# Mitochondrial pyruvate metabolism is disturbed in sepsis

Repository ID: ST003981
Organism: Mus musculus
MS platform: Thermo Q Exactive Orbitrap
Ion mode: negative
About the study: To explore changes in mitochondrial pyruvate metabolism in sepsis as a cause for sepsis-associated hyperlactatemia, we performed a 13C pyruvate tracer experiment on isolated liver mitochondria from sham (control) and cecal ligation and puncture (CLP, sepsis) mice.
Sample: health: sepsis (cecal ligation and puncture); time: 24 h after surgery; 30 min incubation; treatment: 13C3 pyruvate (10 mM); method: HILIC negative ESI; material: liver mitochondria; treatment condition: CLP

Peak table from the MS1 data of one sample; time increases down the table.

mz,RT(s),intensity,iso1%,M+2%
115.920,56,9.3e6,-,-
156.012,56,5.0e6,-,-
155.002,56,1.8e6,-,-
121.029,56,1.4e6,-,-
90.019,56,2.0e6,-,-
72.009,56,6.9e5,-,-
218.139,56,5.5e5,-,-
147.020,56,5.4e5,-,-
115.921,57,1.3e7,-,-
317.975,57,9.0e6,7,-
316.977,57,4.8e6,9,38
235.978,57,1.2e6,-,-
399.978,58,4.1e6,10,-
398.980,58,2.5e6,-,-
75.009,58,1.3e6,-,-
237.004,58,8.3e5,-,-
297.025,58,8.0e5,-,-
400.975,58,8.0e5,-,-
385.962,58,6.9e5,-,-
112.985,58,6.4e5,-,-
127.001,58,8.8e6,4,-
481.981,58,4.1e6,11,-
480.984,58,1.9e6,-,-
141.014,58,1.3e6,-,-
563.985,58,1.2e6,22,-
562.988,58,8.7e5,-,-
645.988,58,8.4e5,24,-
467.966,58,6.5e5,-,-
482.979,58,5.6e5,-,-
209.004,59,2.1e6,-,-
727.990,59,6.9e5,-,-
644.990,59,5.0e5,-,-
127.001,59,8.9e6,4,-
291.006,59,4.8e6,-,-
169.048,60,7.7e5,-,-
455.012,60,3.4e6,12,-
225.023,60,5.1e5,-,-
101.024,61,3.2e6,-,-
166.087,61,1.6e6,13,-
865.024,61,7.2e5,-,-
947.026,61,5.8e5,-,-
373.008,62,4.8e6,-,-
537.016,62,2.9e6,16,-
619.019,62,2.5e6,16,-
756.539,62,6.3e5,48,-
1043.543,62,6.2e5,80,-
954.033,62,5.2e5,27,-
881.045,63,5.3e5,-,-
920.040,64,1.6e6,56,-
127.996,64,1.4e6,-,-
783.023,64,1.1e6,-,-
838.541,64,9.7e5,54,-
961.041,64,4.9e6,26,-
447.033,64,2.1e6,18,14
1043.042,64,1.8e6,-,-
756.037,64,1.5e6,-,-
70.340,64,1.0e6,-,-
797.540,64,1.0e6,14,-
79.451,64,9.1e5,-,-
674.035,64,9.0e5,-,-
961.543,64,8.7e5,147,-
879.541,64,8.6e5,-,-
846.026,64,8.4e5,58,-
180.091,64,6.3e5,-,-
611.040,64,5.2e5,25,-
797.038,65,1.4e7,23,5
879.040,65,7.5e6,25,-
567.006,65,4.2e6,18,6
402.998,65,4.2e6,14,8
649.008,65,3.7e6,19,8
731.010,65,3.2e6,20,7
201.025,65,2.5e6,8,15
701.021,65,2.3e6,-,-
838.039,65,2.2e6,24,-
283.027,65,1.9e6,7,15
365.029,65,1.8e6,9,15
895.014,65,1.5e6,29,10
928.027,65,8.2e5,57,-
1002.041,65,7.9e5,32,-
887.027,65,7.6e5,31,-
969.028,65,7.1e5,74,-
921.043,65,5.9e5,-,-
1010.028,65,5.1e5,-,-
813.012,66,2.6e6,23,11
143.021,66,1.9e6,-,-
805.025,66,9.6e5,23,-
977.015,66,8.3e5,-,-
831.032,66,5.6e5,54,-
723.023,66,5.2e5,49,-
181.091,66,7.1e6,15,-
485.002,66,4.2e6,13,-
166.072,66,2.5e6,7,-
141.014,66,1.5e6,-,-
99.009,66,1.2e6,-,-
715.538,66,6.8e5,-,-
529.037,66,6.3e5,-,-
238.993,66,6.3e5,-,-
120.066,66,5.6e5,-,-
320.995,67,2.8e6,-,-
156.991,67,1.7e6,-,-
145.098,67,1.2e6,-,-
227.100,67,7.8e5,-,-
180.084,68,5.4e5,-,-
154.062,70,1.3e6,-,-
627.017,70,5.6e5,21,-
236.064,70,5.3e5,-,-
258.181,71,6.0e5,-,-
217.002,72,2.4e6,-,-
463.011,72,9.6e5,-,-
545.014,72,6.4e5,-,-
299.004,73,1.2e6,-,-
381.007,73,1.0e6,12,-
99.009,73,9.8e5,-,-
127.001,74,7.4e6,-,-
400.975,74,5.0e5,-,-
212.074,76,1.4e7,-,-
127.001,78,7.3e6,-,-
212.074,80,1.4e7,-,-
192.087,85,5.9e5,-,-
318.972,85,6.5e5,-,-
232.974,86,1.1e6,-,-
155.001,87,7.8e5,-,-
145.062,89,6.9e6,-,-
514.050,89,6.0e5,-,-
186.038,89,6.3e6,6,-
131.046,89,3.7e6,5,-
213.049,89,2.5e6,-,-
156.028,89,1.9e6,-,-
480.122,89,1.6e6,13,-
268.040,89,1.5e6,-,-
350.042,89,1.3e6,-,-
94.030,89,1.3e6,-,-
99.009,89,9.3e5,-,-
295.051,89,8.1e5,-,-
432.046,89,7.9e5,-,-
562.126,89,6.6e5,-,-
320.032,89,6.2e5,-,-
114.019,89,5.7e5,-,-
377.053,89,5.5e5,-,-
316.114,90,1.2e7,9,1
124.007,90,1.2e7,4,8
214.048,90,9.5e6,5,-
104.035,90,6.8e6,3,-
242.079,90,3.1e6,7,-
398.118,90,3.0e6,12,-
296.050,90,1.9e6,-,-
272.085,90,1.4e6,-,-
231.059,90,8.8e5,-,-
74.025,90,7.7e5,-,-
378.052,90,7.5e5,-,-
473.073,90,6.9e5,-,-
302.099,90,5.6e5,-,-
227.064,90,8.2e6,6,-
91.050,90,6.0e6,-,-
309.066,90,2.6e6,9,-
170.043,90,2.4e6,-,-
88.040,90,2.4e6,-,-
127.051,90,1.4e6,-,-
202.083,90,1.4e6,-,-
391.069,90,1.3e6,10,-
175.072,90,1.2e6,-,-
255.055,90,1.0e6,-,-
313.111,90,8.7e5,-,-
292.057,90,7.2e5,-,-
259.100,90,6.4e5,-,-
402.163,90,5.7e5,-,-
251.031,90,5.0e5,-,-
218.074,90,4.9e5,-,-
173.053,91,4.6e6,-,-
206.010,91,2.6e6,-,-
337.058,91,9.6e5,-,-
288.012,91,7.8e5,-,-
286.100,91,7.8e5,-,-
419.061,91,6.7e5,-,-
370.014,91,6.1e5,-,-
332.167,91,5.7e5,-,-
252.045,91,5.3e5,-,-
118.051,92,8.0e6,5,-
200.053,92,5.5e6,7,-
186.100,92,3.8e6,7,-
246.120,92,2.2e6,-,-
216.098,92,2.1e6,10,-
282.056,92,1.4e6,-,-
89.024,92,1.3e6,-,-
239.076,92,9.9e5,-,-
191.067,92,8.8e5,-,-
305.156,92,8.6e5,-,-
364.058,92,8.5e5,-,-
259.103,92,6.9e5,-,-
124.066,92,6.7e5,-,-
328.122,92,5.9e5,-,-
185.093,92,5.1e5,-,-
179.056,92,2.8e6,5,4
159.077,92,2.7e6,-,-
232.093,92,8.2e5,-,-
296.121,92,7.3e5,-,-
241.080,92,6.3e5,-,-
181.071,92,5.6e5,-,-
565.136,93,6.5e6,19,-
274.139,93,1.8e6,-,-
647.138,93,1.8e6,-,-
505.114,93,1.5e6,-,-
189.088,93,1.1e6,-,-
542.169,93,9.9e5,-,-
587.117,93,8.2e5,-,-
569.180,93,7.5e5,-,-
528.153,93,5.6e5,-,-
264.107,93,5.6e5,-,-
515.169,93,5.3e5,-,-
423.110,93,6.7e6,15,-
469.116,93,2.7e6,-,-
847.227,93,2.4e6,-,-
499.105,93,7.2e5,-,-
460.165,94,8.2e6,18,4
487.177,94,4.8e6,19,-
75.916,94,4.5e6,-,-
825.245,94,4.4e6,34,-
89.024,94,1.1e6,-,-
705.205,94,1.1e6,-,-
501.192,94,9.4e5,23,-
458.046,94,9.3e5,-,-
531.203,94,7.3e5,-,-
457.048,94,6.6e5,-,-
802.280,94,5.4e5,-,-
280.102,94,5.1e5,-,-
401.117,94,3.7e6,18,-
76.027,94,2.8e6,-,-
740.140,94,1.1e6,46,-
472.177,94,1.1e6,-,-
473.161,94,1.0e6,-,-
430.154,94,9.9e5,-,-
517.187,94,7.8e5,-,-
1047.314,94,7.2e5,-,-
341.092,95,1.3e6,-,-
71.013,95,1.0e6,-,-
845.273,95,1.0e6,35,-
563.182,95,9.8e5,-,-
433.118,95,8.8e5,-,-
341.088,95,8.3e5,-,-
402.117,96,9.4e5,-,-
443.138,96,6.4e5,-,-
456.170,96,5.7e5,-,-
400.914,96,5.5e5,-,-
89.023,97,6.1e6,-,-
432.133,97,3.1e6,18,-
388.107,97,2.8e6,-,-
71.013,97,1.8e6,-,-
431.138,97,8.9e5,-,-
445.154,97,8.3e5,-,-
339.090,97,7.9e5,-,-
399.112,97,7.3e5,-,-
76.250,97,5.7e5,-,-
445.118,97,5.2e5,-,-
82.585,97,4.3e6,-,-
417.123,97,3.4e6,18,-
76.139,97,3.2e6,-,-
684.197,97,2.6e6,25,-
170.808,97,1.3e6,-,-
429.123,97,1.2e6,-,-
113.930,97,1.0e6,-,-
82.697,97,9.9e5,-,-
429.160,97,6.9e5,-,-
415.108,97,6.7e5,-,-
416.138,97,6.4e5,-,-
413.127,97,6.1e5,-,-
400.918,97,5.7e5,-,-
114.041,97,5.2e5,-,-
729.228,98,3.1e6,28,17
119.034,98,2.7e6,-,-
433.165,98,2.0e6,-,-
681.208,98,1.5e6,38,-
402.143,98,1.3e6,-,-
384.112,98,1.0e6,-,-
467.125,98,8.1e5,-,-
464.140,98,6.5e5,-,-
87.045,98,6.3e5,-,-
341.118,99,5.1e6,15,-
556.164,99,1.4e6,23,-
71.013,99,1.3e6,-,-
441.123,99,5.9e5,-,-
446.150,100,6.5e6,20,-
401.114,100,4.3e6,17,-
683.248,100,2.2e6,-,-
100.284,100,9.9e5,-,-
85.279,100,5.9e5,-,-
401.117,101,3.9e6,18,-
221.066,101,3.6e6,-,-
113.024,101,2.2e6,-,-
401.110,101,2.2e6,40,-
159.029,101,1.8e6,-,-
341.092,101,1.8e6,16,-
156.012,101,1.3e6,10,-
401.106,101,1.2e6,-,-
71.013,101,6.4e5,-,-
208.055,101,6.3e5,-,-
466.122,101,4.6e6,-,-
550.155,101,3.6e6,-,-
550.199,101,2.1e6,-,-
550.147,101,1.2e6,-,-
73.029,101,8.0e5,-,-
79.956,101,7.8e5,-,-
99.146,101,7.8e5,-,-
85.029,101,6.9e5,-,-
829.290,101,5.1e5,-,-
75.916,102,1.1e7,-,-
124.007,102,8.4e5,-,-
545.219,102,7.8e5,-,-
802.280,102,5.2e5,-,-
377.083,102,3.4e6,18,38
79.957,102,1.3e6,-,-
158.939,102,1.2e6,-,-
141.019,102,8.1e5,-,-
99.146,102,5.2e5,-,-
208.058,103,2.6e6,-,-
208.057,103,1.3e6,-,-
894.299,104,6.7e6,-,-
116.928,104,4.1e6,-,-
401.142,104,3.5e6,-,-
459.043,104,3.4e6,-,-
208.059,104,3.0e6,-,-
341.117,104,2.2e6,-,-
458.186,104,9.9e5,-,-
137.547,104,8.8e5,-,-
719.199,104,8.5e5,-,-
71.013,104,7.1e5,-,-
203.055,104,6.3e5,-,-
452.133,104,5.7e6,18,-
161.045,104,5.7e6,-,-
473.059,104,4.6e6,20,-
221.066,104,3.5e6,11,-
119.035,104,2.1e6,-,-
243.061,104,2.0e6,12,-
341.120,104,1.0e6,-,-
683.263,104,9.7e5,-,-
585.177,104,6.0e5,-,-
405.105,104,5.7e5,-,-
684.202,104,5.6e5,-,-
180.087,105,3.7e6,-,-
166.087,105,2.3e6,17,-
159.030,105,1.9e6,-,-
89.024,105,1.7e6,-,-
130.944,105,1.5e6,-,-
99.009,105,1.5e6,-,-
609.188,105,1.3e6,-,-
683.271,105,6.9e5,-,-
101.024,105,3.5e6,-,-
765.225,105,1.1e6,-,-
554.192,105,7.0e5,-,-
808.236,105,5.1e5,-,-
116.928,106,2.9e6,-,-
99.147,106,2.4e6,-,-
89.024,106,1.5e6,-,-
208.069,106,3.0e6,-,-
79.957,106,2.8e6,-,-
119.035,107,2.4e6,-,-
103.040,107,1.4e6,-,-
161.045,108,5.3e6,-,-
550.139,108,6.7e5,-,-
113.024,108,2.1e6,9,-
75.916,109,1.1e7,-,-
895.298,109,1.9e6,-,-
429.153,109,8.0e5,-,-
115.920,109,3.8e6,-,-
166.087,109,2.7e6,-,-
179.056,109,2.2e6,-,-
131.035,109,2.1e6,6,-
103.040,109,2.0e6,-,-
122.024,109,1.9e6,9,-
121.029,109,1.7e6,-,-
156.103,109,1.7e6,-,-
100.933,109,1.1e6,-,-
71.014,109,6.2e5,-,-
143.071,109,5.7e5,-,-
79.957,110,3.5e6,-,-
210.069,110,3.1e6,-,-
159.030,110,2.2e6,12,-
234.975,110,1.6e6,-,-
85.029,110,8.8e5,-,-
132.923,110,5.3e5,-,-
116.921,110,5.2e5,-,-
117.055,110,5.0e5,-,-
404.102,110,3.5e6,-,-
208.069,110,2.6e6,-,-
208.071,110,1.4e6,-,-
401.146,110,8.8e5,-,-
739.142,110,6.5e5,-,-
159.102,110,6.3e5,-,-
221.066,111,3.3e6,-,-
490.158,111,9.1e5,-,-
401.142,112,2.0e6,-,-
75.009,112,1.6e6,-,-
740.140,112,1.1e6,-,-
207.050,112,9.8e5,-,-
223.081,113,5.1e5,-,-
161.045,113,6.1e6,-,-
89.024,113,2.1e6,-,-
90.019,113,1.9e6,-,-
122.025,113,1.7e6,-,-
211.063,113,1.4e6,12,-
101.024,114,4.0e6,-,-
